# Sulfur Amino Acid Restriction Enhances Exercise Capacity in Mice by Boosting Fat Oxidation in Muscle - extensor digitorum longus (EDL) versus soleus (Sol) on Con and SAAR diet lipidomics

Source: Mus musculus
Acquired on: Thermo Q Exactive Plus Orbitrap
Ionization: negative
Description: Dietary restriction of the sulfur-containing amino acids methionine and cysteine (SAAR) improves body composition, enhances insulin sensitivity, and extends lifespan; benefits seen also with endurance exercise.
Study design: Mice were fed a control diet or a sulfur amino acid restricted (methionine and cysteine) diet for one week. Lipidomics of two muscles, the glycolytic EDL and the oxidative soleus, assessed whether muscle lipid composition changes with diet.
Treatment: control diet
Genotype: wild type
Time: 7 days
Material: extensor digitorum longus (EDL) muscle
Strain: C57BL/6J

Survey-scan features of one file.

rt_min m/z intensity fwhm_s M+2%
7.96 269.354 1.6e5 38 -
7.96 333.156 1.6e5 7 -
7.96 572.381 1.4e5 28 -
7.96 766.413 1.4e5 13 -
7.98 313.275 1.4e6 10 -
7.98 483.369 6.8e5 57 -
7.98 603.349 6.0e5 15 -
7.98 383.317 3.3e5 18 -
7.98 495.369 3.0e5 63 -
7.98 581.297 2.7e5 8 -
7.98 457.354 2.3e5 35 -
7.98 373.045 1.9e5 8 -
7.98 551.395 1.8e5 65 -
7.98 301.239 1.7e5 20 -
8.01 398.327 1.3e6 11 -
8.01 414.359 1.1e6 11 -
8.01 703.407 8.8e5 10 -
8.01 540.351 8.0e5 11 -
8.01 379.248 7.5e5 80 -
8.01 354.338 5.2e5 11 -
8.01 476.338 3.0e5 10 -
8.01 584.272 2.6e5 7 -
8.01 857.685 2.4e5 8 -
8.01 285.186 2.2e5 14 -
8.01 431.293 2.1e5 19 -
8.01 452.294 1.9e5 7 -
8.01 475.284 1.7e5 32 -
8.01 557.253 1.6e5 7 -
8.01 350.242 1.6e5 18 -
8.01 977.681 1.5e5 6 -
8.03 293.212 8.4e5 51 -
8.03 343.170 8.0e5 10 -
8.03 451.343 6.7e5 22 -
8.03 359.223 2.4e5 33 -
8.03 716.547 2.0e5 6 -
8.03 417.211 1.8e5 22 -
8.03 437.255 1.7e5 8 -
8.03 749.411 1.6e5 8 -
8.05 497.319 8.7e5 11 31
8.05 399.215 4.5e5 11 -
8.05 920.697 3.5e5 7 -
8.05 271.219 2.5e5 36 -
8.05 386.263 1.6e5 7 -
8.05 565.411 1.5e5 59 -
8.07 341.212 1.1e6 10 -
8.07 281.131 9.4e5 8 29
8.07 476.278 3.6e5 17 -
8.07 660.350 3.3e5 18 -
8.07 504.309 3.3e5 17 -
8.07 779.562 2.8e5 8 -
8.07 255.139 2.7e5 8 -
8.07 380.251 2.0e5 31 -
8.07 357.149 1.9e5 10 -
8.07 507.369 1.6e5 46 -
8.10 327.160 5.5e5 10 -
8.10 359.187 3.6e5 10 -
8.10 447.326 2.9e5 11 -
8.10 983.712 2.6e5 8 -
8.10 922.456 2.3e5 24 -
8.10 305.248 2.2e5 13 -
8.10 461.342 2.2e5 13 -
8.10 507.348 1.9e5 10 -
8.10 654.341 1.9e5 8 -
8.10 520.985 1.7e5 8 -
8.10 375.254 1.5e5 70 -
8.10 461.304 1.4e5 11 -
8.12 381.301 1.1e6 17 -
8.12 603.367 7.7e5 11 -
8.12 689.428 7.0e5 8 -
8.12 992.535 6.3e5 31 -
8.12 525.380 5.7e5 35 -
8.12 500.278 5.7e5 13 -
8.12 279.197 4.1e5 53 -
8.12 694.394 2.5e5 13 -
8.12 281.191 2.2e5 10 -
8.12 488.322 1.7e5 14 -
8.14 327.291 3.0e5 17 -
8.14 353.215 2.0e5 38 -
8.14 468.089 2.0e5 7 -
8.14 352.229 1.9e5 7 -
8.14 906.462 1.9e5 31 -
8.14 537.358 1.6e5 8 -
8.14 606.281 1.6e5 7 -
8.14 690.399 1.4e5 8 -
8.14 417.264 1.4e5 52 -
8.17 739.384 6.6e5 10 46
8.17 509.385 3.6e5 67 -
8.17 465.358 3.1e5 29 -
8.17 710.389 2.5e5 10 -
8.17 946.714 2.3e5 7 -
8.17 726.420 2.2e5 10 -
8.17 974.524 1.7e5 29 -
8.17 493.354 1.5e5 57 -
8.17 743.380 1.5e5 7 -
8.17 382.267 1.5e5 36 -
8.17 736.404 1.4e5 8 -
8.19 377.270 4.1e5 18 -
8.19 539.395 3.5e5 44 -
8.19 594.341 3.4e5 10 -
8.19 766.402 3.0e5 11 -
8.19 628.358 2.9e5 25 -
8.19 519.348 2.8e5 14 -
8.19 909.715 2.6e5 7 -
8.19 502.374 2.0e5 10 -
8.19 734.425 1.7e5 11 -
8.21 424.343 1.5e6 11 -
8.21 566.367 9.1e5 10 -
8.21 440.374 8.2e5 11 -
8.21 380.353 5.1e5 11 -
8.21 363.253 3.3e5 28 -
8.21 397.199 2.7e5 10 -
8.24 508.260 1.1e6 10 -
8.24 638.368 8.4e5 12 -
8.24 236.988 6.5e5 11 -
8.24 238.985 4.7e5 10 -
8.24 393.301 3.2e5 38 -
8.24 358.239 3.0e5 8 -
8.24 656.379 2.8e5 11 -
8.24 976.540 2.8e5 38 -
8.24 994.546 2.4e5 35 -
8.24 683.509 1.7e5 7 -
8.24 231.139 1.7e5 7 -
8.24 875.476 1.5e5 43 -
8.24 794.397 1.4e5 7 -
8.26 489.277 1.2e6 11 -
8.26 721.373 1.1e6 8 -
8.26 339.158 8.9e5 11 -
8.26 604.362 7.6e5 18 -
8.26 439.343 6.6e5 26 -
8.26 748.392 6.4e5 8 -
8.26 396.320 3.9e5 19 -
8.26 355.228 3.9e5 25 -
8.26 670.394 3.6e5 11 -
8.26 528.273 3.0e5 10 -
8.26 479.374 2.3e5 32 -
8.26 682.505 2.2e5 6 -
8.26 471.369 2.0e5 42 -
8.26 413.195 2.0e5 8 -
8.26 597.438 1.9e5 63 -
8.26 711.373 1.8e5 8 -
8.26 731.401 1.6e5 8 -
8.26 891.470 1.5e5 45 -
8.26 586.398 1.4e5 19 -
8.28 979.697 6.6e5 8 -
8.28 723.391 3.9e5 11 -
8.28 750.407 3.1e5 11 -
8.28 652.383 2.5e5 12 -
8.28 569.442 1.8e5 39 -
8.28 810.529 1.7e5 8 -
8.28 488.301 1.7e5 7 -
8.28 399.348 1.6e5 17 -
8.31 752.487 9.4e5 8 -
8.31 355.204 4.4e5 11 -
8.31 826.524 3.5e5 8 -
8.31 591.294 3.2e5 10 -
8.31 764.545 2.5e5 7 -
8.31 793.439 1.4e5 7 -
8.31 609.438 1.4e5 54 -
8.33 530.302 1.4e6 13 34
8.33 211.170 1.0e6 13 -
8.33 355.285 8.6e5 17 -
8.33 540.331 6.3e5 13 -
8.33 331.228 5.1e5 36 -
8.33 457.366 4.9e5 11 -
8.33 794.591 3.7e5 10 -
8.33 718.353 3.6e5 11 -
8.33 526.294 3.1e5 17 -
8.33 812.544 2.4e5 8 -
8.33 583.422 2.3e5 50 -
8.33 579.427 1.6e5 56 -
8.35 395.317 1.4e6 22 -
8.35 407.317 8.8e5 15 -
8.35 557.321 5.6e5 11 -
8.35 554.761 4.7e5 14 -
8.35 569.223 3.9e5 8 -
8.35 553.411 3.3e5 45 -
8.35 792.576 3.3e5 13 -
8.35 541.411 3.3e5 57 -
8.35 810.587 3.2e5 10 -
8.35 890.467 3.2e5 36 -
8.35 339.054 3.0e5 8 -
8.35 624.353 2.8e5 10 -
8.35 301.265 2.7e5 29 -
8.35 612.306 1.8e5 11 -
8.35 568.326 1.6e5 7 -
8.35 443.374 1.6e5 7 -
8.35 390.268 1.5e5 8 -
8.35 554.929 1.4e5 8 -
8.38 269.248 2.5e5 17 -
8.38 698.425 2.3e5 21 -
8.38 365.306 2.1e5 29 -
8.38 239.060 1.8e5 10 -
8.40 299.223 1.1e6 14 -
8.40 257.212 6.5e5 28 -
8.40 413.327 6.5e5 14 -
8.40 251.129 6.4e5 10 -
8.40 423.348 6.1e5 13 -
8.40 223.028 4.9e5 11 -
8.40 511.400 4.6e5 42 -
8.40 874.472 3.0e5 42 -
